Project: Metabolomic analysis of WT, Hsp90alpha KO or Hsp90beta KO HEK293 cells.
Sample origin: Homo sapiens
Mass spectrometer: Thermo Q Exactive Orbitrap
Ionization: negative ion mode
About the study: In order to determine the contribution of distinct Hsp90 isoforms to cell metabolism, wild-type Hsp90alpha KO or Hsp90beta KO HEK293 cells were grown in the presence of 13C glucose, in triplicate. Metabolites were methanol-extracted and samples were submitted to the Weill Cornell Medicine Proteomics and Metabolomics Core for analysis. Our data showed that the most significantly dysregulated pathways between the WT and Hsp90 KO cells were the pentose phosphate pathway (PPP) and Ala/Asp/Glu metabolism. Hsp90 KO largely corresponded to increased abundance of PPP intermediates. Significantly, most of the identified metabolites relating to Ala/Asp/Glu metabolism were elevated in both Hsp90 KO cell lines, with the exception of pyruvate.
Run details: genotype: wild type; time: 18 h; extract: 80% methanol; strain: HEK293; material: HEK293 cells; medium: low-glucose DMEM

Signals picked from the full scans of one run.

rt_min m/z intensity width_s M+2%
10.22 125.036 8.3e5 13 -
10.22 109.041 4.9e5 15 -
10.22 326.065 4.7e5 9 -
10.24 128.035 7.5e6 20 -
10.24 197.973 5.5e5 18 -
10.24 80.975 5.2e5 32 -
10.26 94.991 2.5e6 30 -
10.26 72.943 1.3e6 17 -
10.26 87.973 8.1e5 8 -
10.26 92.928 6.3e5 9 -
10.26 145.052 5.0e5 13 -
10.28 140.976 1.5e6 13 -
10.28 70.946 1.3e6 15 -
10.28 89.970 5.7e5 19 -
10.30 142.973 1.3e6 9 -
10.30 152.996 4.5e5 32 -
10.32 195.976 1.1e6 18 -
10.32 193.979 8.3e5 18 -
10.34 308.099 1.1e6 19 -
10.34 96.988 9.2e5 27 -
10.36 112.986 3.8e6 21 -
10.40 130.062 6.5e5 15 -
10.42 138.020 3.1e6 11 -
10.42 145.057 8.2e5 9 -
10.44 168.043 9.3e6 12 -
10.44 204.020 1.4e6 13 32
10.46 181.966 1.1e6 33 -
10.46 92.928 1.1e6 31 -
10.46 94.925 8.3e5 31 -
10.48 131.046 1.8e7 12 4
10.48 128.035 6.8e6 7 -
10.48 154.062 4.3e6 14 -
10.48 176.056 1.6e6 24 4
10.48 80.917 9.4e5 11 -
10.48 110.001 6.8e5 13 -
10.48 167.023 6.5e5 12 -
10.50 138.020 3.2e6 5 -
10.50 98.967 1.3e6 7 -
10.50 113.036 1.3e6 12 4
10.50 78.919 9.0e5 9 -
10.50 331.072 9.0e5 22 -
10.50 321.049 5.2e5 14 16
10.52 74.025 7.4e6 6 4
10.52 225.099 6.0e5 15 -
10.54 787.130 5.4e5 15 17
10.54 130.957 5.0e5 15 -
10.54 220.069 4.7e5 28 -
10.58 576.033 9.9e5 15 37
10.60 104.035 2.2e7 5 -
10.60 74.025 7.4e6 14 4
10.60 128.035 6.3e6 7 -
10.60 698.088 3.2e6 15 37
10.60 321.130 1.3e6 15 -
10.60 540.054 1.2e6 15 10
10.60 256.113 8.1e5 15 -
10.60 211.001 5.3e5 13 -
10.60 208.935 5.1e5 21 -
10.60 703.105 4.7e5 17 40
10.62 214.049 1.9e6 15 -
10.62 662.108 1.3e6 15 -
10.64 195.051 1.0e7 20 2
10.64 138.020 3.6e6 7 -
10.66 104.035 4.1e7 4 2
10.66 313.135 1.4e7 13 2
10.66 349.111 2.8e6 13 30
10.66 312.132 8.0e5 13 -
10.66 189.079 7.5e5 13 -
10.70 343.091 1.3e6 15 34
10.70 318.076 9.2e5 13 -
10.72 307.115 8.8e6 14 2
10.72 96.970 5.1e6 39 36
10.72 305.045 4.5e6 22 -
10.72 107.045 4.1e6 12 -
10.72 154.062 3.1e6 12 -
10.72 105.039 2.9e6 8 -
10.72 140.012 2.3e6 11 -
10.72 165.040 1.1e6 44 -
10.72 142.009 8.3e5 12 -
10.72 134.895 5.7e5 36 -
10.72 348.087 4.7e5 13 -
10.74 231.099 6.5e5 14 -
10.74 229.083 4.7e5 25 -
10.76 174.088 5.8e6 11 -
10.76 276.085 3.2e6 9 -
10.76 131.083 1.4e6 11 -
10.76 270.065 1.4e6 9 -
10.76 210.065 1.2e6 12 34
10.82 242.097 1.4e7 9 4
10.82 236.078 5.8e6 9 4
10.82 278.074 5.2e6 8 32
10.82 272.054 2.1e6 8 34
10.82 118.042 1.5e6 8 -
10.82 116.035 1.0e6 14 -
10.82 241.094 8.4e5 8 -
10.82 349.066 5.2e5 16 -
10.84 346.056 7.6e6 16 8
10.84 351.072 1.8e6 15 -
10.84 328.115 1.0e6 9 -
10.84 272.108 6.3e5 15 -
10.84 292.080 6.1e5 13 -
10.88 130.087 1.1e6 32 -
10.90 89.024 4.3e6 46 -
10.90 112.999 5.9e5 69 -
10.92 620.149 1.0e6 11 60
10.92 254.012 6.2e5 14 -
10.92 242.070 5.8e5 14 -
10.92 200.068 4.9e5 21 -
10.92 256.009 4.5e5 13 -
10.93 218.035 5.1e7 14 33
10.93 401.101 4.2e6 12 29
10.93 201.071 2.9e6 19 -
10.93 437.078 1.4e6 12 64
10.93 584.170 8.9e5 11 30
10.93 529.122 5.0e5 11 -
10.95 168.043 6.4e7 14 1
10.95 78.959 9.1e5 16 -
10.97 242.080 9.0e7 15 1
10.97 228.064 4.4e6 14 1
10.97 138.020 4.3e6 20 -
10.97 425.146 2.1e6 11 -
10.97 122.985 5.4e5 14 -
11.01 89.024 4.3e6 18 -
11.01 74.025 1.1e6 14 -
11.03 76.521 4.4e5 6 -
11.05 489.143 4.4e6 14 4
11.05 154.027 2.6e6 15 -
11.05 148.052 4.7e5 7 -
11.07 130.087 1.2e6 22 -
11.07 306.053 4.9e5 14 -
11.09 75.009 7.7e5 212 -
11.09 247.032 5.8e5 16 -
11.11 306.076 2.0e8 15 4
11.11 272.089 1.1e6 16 -
11.11 76.521 5.5e5 5 -
11.13 796.240 1.2e6 12 14
11.13 115.040 7.7e5 9 -
11.15 138.020 4.6e6 16 -
11.15 613.166 2.4e6 12 9
11.19 129.039 1.2e6 6 -
11.23 329.112 3.6e6 14 13
11.23 116.072 8.1e5 62 -
11.25 115.040 8.0e5 7 -
11.27 146.046 4.4e8 13 11
11.27 89.024 4.1e6 22 -
11.27 150.059 2.5e6 12 -
11.27 102.056 1.9e6 12 4
11.27 147.043 1.8e6 12 14
11.27 476.165 4.7e5 13 -
11.29 128.035 2.3e7 20 9
11.29 293.099 8.6e5 13 -
11.31 314.119 7.0e5 9 -
11.32 292.080 1.6e7 13 5
11.32 152.002 1.1e7 13 4
11.32 146.040 3.0e6 14 -
11.32 160.061 1.3e6 6 -
11.32 315.081 1.2e6 14 24
11.32 599.167 1.0e6 12 12
11.32 291.077 9.5e5 12 -
11.32 155.002 6.3e5 29 -
11.32 593.146 4.4e5 13 -
11.34 286.060 6.7e6 13 5
11.34 130.087 1.2e6 8 -
11.34 168.025 8.1e5 13 -
11.36 88.004 9.3e5 32 -
11.38 138.020 4.7e6 20 -
11.38 112.999 6.0e5 58 -
11.40 272.054 4.4e5 13 -
11.42 160.061 1.7e6 9 -
11.44 115.040 9.2e5 15 -
11.46 382.550 6.2e5 15 -
11.50 177.040 1.7e6 68 -
11.50 88.040 1.4e6 27 -
11.50 130.087 1.2e6 23 -
11.50 275.089 8.5e5 12 15
11.50 132.026 4.8e5 11 -
11.50 267.072 4.7e5 15 -
11.52 302.099 2.4e6 12 4
11.52 135.040 2.1e6 13 -
11.52 218.067 1.6e6 13 6
11.52 115.004 8.4e5 13 -
11.52 301.065 5.9e5 14 -
11.52 247.032 4.6e5 14 -
11.54 132.030 9.0e7 13 7
11.54 101.024 8.6e5 40 -
11.54 256.060 8.1e5 9 -
11.56 129.056 1.0e6 601 -
11.56 217.083 6.5e5 12 -
11.58 239.077 1.5e8 14 2
11.58 179.056 8.5e7 13 1
11.58 231.062 1.1e7 11 4
11.58 225.062 6.7e6 14 2
11.58 110.985 9.6e5 11 -
11.58 247.093 9.5e5 9 -
11.58 87.009 7.8e5 162 -
11.58 162.041 7.1e5 5 -
11.58 328.058 6.2e5 41 -
11.60 215.033 3.3e7 15 33
11.60 291.049 1.3e6 8 -
11.60 155.002 7.4e5 19 -
11.60 124.040 4.9e5 90 -
11.62 188.056 3.8e7 12 5
11.62 300.049 3.0e6 11 -
11.62 161.045 1.9e6 11 -
11.62 75.009 7.4e5 27 -
11.62 179.049 5.9e5 13 -
11.62 144.067 5.8e5 14 -
11.62 273.038 5.2e5 12 -
11.62 170.046 4.8e5 14 -
11.64 133.034 3.6e6 7 -
11.64 474.149 7.8e5 30 -
11.66 261.073 8.7e6 13 14
11.66 118.051 9.1e5 29 -
11.66 115.040 8.7e5 29 -
11.66 145.051 8.4e5 17 -
11.68 138.020 4.6e6 32 -
11.68 141.017 2.4e6 47 -
11.68 161.046 1.9e6 8 5
11.68 243.062 1.0e6 12 -
11.68 144.030 5.5e5 12 -
11.70 162.041 1.7e6 7 -
11.72 308.099 7.3e5 11 14
11.74 314.119 1.6e6 11 10
11.74 237.055 1.1e6 12 -
11.74 258.038 1.1e6 11 -
11.74 233.078 1.0e6 10 -
11.74 274.104 4.3e5 10 -
11.76 203.067 8.9e5 11 -
11.76 101.024 7.5e5 5 -
11.76 207.044 6.3e5 11 -
11.76 243.042 6.0e5 10 -
11.78 88.004 8.2e5 17 -
11.78 443.128 4.9e5 7 -
11.80 221.060 3.1e7 13 4
11.80 174.017 6.1e6 12 -
11.80 171.006 3.4e6 11 8
11.80 396.084 1.9e6 7 4
11.80 393.074 1.0e6 7 -
11.80 224.070 5.6e5 13 -
11.82 130.087 1.1e6 18 -
11.82 253.050 5.5e5 12 -
11.84 432.096 1.7e6 13 5
11.84 385.052 4.7e5 13 -
11.86 349.064 1.4e6 8 -
11.86 346.054 7.4e5 10 16
11.90 130.051 2.3e6 8 3
11.90 210.017 7.4e5 9 -
11.92 119.035 7.3e6 68 -
11.92 78.959 6.8e6 6 -
11.92 210.039 6.2e5 14 -
11.94 174.041 1.1e8 14 3
11.94 843.154 1.0e6 13 -
11.94 385.077 9.6e5 11 8
11.94 114.020 9.3e5 20 -
11.94 255.233 7.1e5 421 -
11.94 156.030 6.1e5 24 -
11.96 210.028 1.1e8 13 1
11.96 96.970 1.9e7 15 -
11.96 421.064 1.2e7 12 2
11.96 192.018 9.9e6 13 1
11.96 632.106 2.4e6 13 4
11.96 211.026 1.2e6 13 -
11.96 289.995 8.6e5 12 -
11.96 273.038 5.6e5 15 -
11.98 128.035 6.2e6 29 -
11.98 323.028 1.9e6 13 27
11.98 120.981 1.2e6 13 -
11.98 232.010 6.7e5 14 -
11.98 174.047 4.9e5 14 -
12.00 328.045 1.4e6 13 6
12.00 174.035 4.7e5 5 -
12.02 326.039 4.4e5 13 -
12.04 637.063 7.5e5 12 18
12.04 112.052 5.0e5 17 -
12.04 131.035 4.6e5 14 -
12.08 333.059 1.1e6 11 -
12.08 75.009 6.7e5 14 -
12.08 157.123 6.0e5 419 -
12.10 606.077 1.5e7 12 13
12.10 611.096 4.1e6 11 -
12.10 302.533 3.5e6 14 -
12.10 612.100 3.1e6 11 28
12.10 431.039 2.7e6 17 6
12.10 609.087 1.5e6 11 -
12.10 617.116 1.2e6 11 20
12.10 429.032 9.4e5 15 -
12.10 519.041 9.0e5 7 -
12.10 305.544 7.4e5 14 -
12.10 147.030 5.4e5 11 -
12.10 303.536 4.7e5 13 -
12.12 426.022 1.2e7 17 9
12.12 194.013 1.4e6 11 -
12.12 305.042 9.8e5 11 15
12.12 132.946 8.1e5 4 -
12.12 172.001 5.2e5 11 -
12.13 308.005 4.3e6 11 2
12.13 523.999 1.2e6 10 13
12.13 116.072 7.0e5 336 -
12.13 269.978 6.9e5 6 -
12.15 96.970 1.9e8 7 -
12.15 405.982 3.0e6 13 4
12.15 503.959 8.6e5 13 -
12.15 319.037 7.0e5 13 -
12.15 277.033 5.0e5 14 -
12.17 402.995 1.3e6 14 14
12.17 158.925 9.4e5 5 -
12.21 156.991 1.1e6 7 -
12.21 96.966 1.1e6 10 -
12.21 191.020 8.3e5 17 -
12.23 117.019 6.8e6 11 7
12.23 134.943 1.4e6 18 -
12.23 189.052 9.1e5 17 -
12.25 132.946 4.0e6 24 -
12.25 147.030 2.2e6 17 7
12.25 158.925 1.3e6 8 -
12.27 194.946 2.6e8 20 2
12.27 96.970 2.1e8 8 1
12.27 176.936 8.2e7 20 2
12.27 292.923 7.4e7 20 3
12.27 78.959 1.2e7 8 -
12.27 390.900 8.7e6 29 3
12.27 488.877 1.9e6 39 -
12.27 586.857 9.2e5 37 -
12.31 138.020 4.6e6 13 -
12.31 194.937 1.8e6 19 -
12.33 96.970 2.0e8 15 -
12.33 89.024 3.3e6 10 -
12.33 194.934 7.2e5 19 -
12.33 167.997 5.9e5 13 -
12.35 128.035 5.9e6 16 -
12.35 112.040 1.1e6 22 -
12.35 216.928 7.7e5 54 -
12.35 174.947 6.7e5 38 -
12.35 75.009 6.6e5 14 -
12.35 684.840 5.1e5 33 -
12.35 176.929 4.9e5 6 -
12.37 190.018 1.1e6 18 -
12.37 287.995 7.9e5 19 -
12.37 115.050 4.5e5 18 -
12.40 322.044 5.6e5 17 -
12.44 143.108 4.8e5 141 -
12.46 134.943 8.5e5 12 -
12.48 112.986 2.6e6 20 -
12.48 112.999 5.9e5 337 -
12.50 88.004 8.7e5 337 -
12.52 194.939 7.6e5 14 -
12.54 414.846 1.1e6 40 -
12.54 145.014 1.1e6 5 -
12.54 178.973 5.2e5 55 -
12.58 512.822 1.5e6 42 -
12.58 259.022 5.2e5 22 -
12.60 363.019 4.8e5 25 -
12.62 265.042 8.0e5 23 -
12.64 196.895 1.9e6 35 -
12.64 132.946 1.8e6 19 -
12.68 96.970 5.9e7 12 -
12.68 128.035 5.5e6 71 -
12.70 241.059 6.1e5 31 -
12.72 155.002 4.4e5 7 -
12.74 119.035 7.0e6 41 -
12.74 138.020 4.5e6 37 -
12.74 89.024 3.3e6 53 -
12.74 130.087 1.0e6 40 -
12.74 242.991 1.0e6 12 11
12.74 133.014 5.5e5 5 -
12.76 145.014 1.7e7 14 12
12.76 101.024 2.4e6 20 -
12.81 412.882 1.4e6 44 -
12.81 510.859 4.5e5 35 -
12.83 155.002 4.8e5 7 -
12.85 112.986 2.4e6 9 -
12.85 92.034 8.2e5 273 -
12.87 289.033 5.3e5 14 -
12.89 96.970 2.9e7 16 -
12.89 314.905 1.1e6 52 -
12.91 314.119 1.3e6 12 12
12.91 412.096 6.5e5 12 13
12.93 115.004 2.2e6 6 -
12.93 184.002 1.3e6 12 -
12.93 308.099 6.3e5 12 11
12.95 133.009 5.6e5 10 -
12.95 281.978 4.4e5 12 -
12.99 230.991 1.3e6 12 10
13.01 133.014 7.5e7 14 9
13.01 136.024 2.6e6 14 -
13.03 266.968 9.0e5 11 -
13.03 87.009 6.9e5 22 -
13.03 172.001 5.6e5 12 -
13.06 168.991 2.8e6 12 -
13.08 115.004 4.1e6 17 10
13.10 177.040 1.7e6 52 -
13.10 75.009 7.6e5 43 -
13.12 138.020 4.6e6 12 -
13.12 78.959 1.7e6 9 -
13.12 362.051 4.5e5 12 18
13.16 96.970 1.3e7 9 -
13.18 263.475 1.9e6 16 -
13.18 155.002 4.8e5 15 -
13.20 505.988 1.8e7 17 10
13.20 426.022 4.2e6 16 10
13.20 576.087 3.3e6 15 7
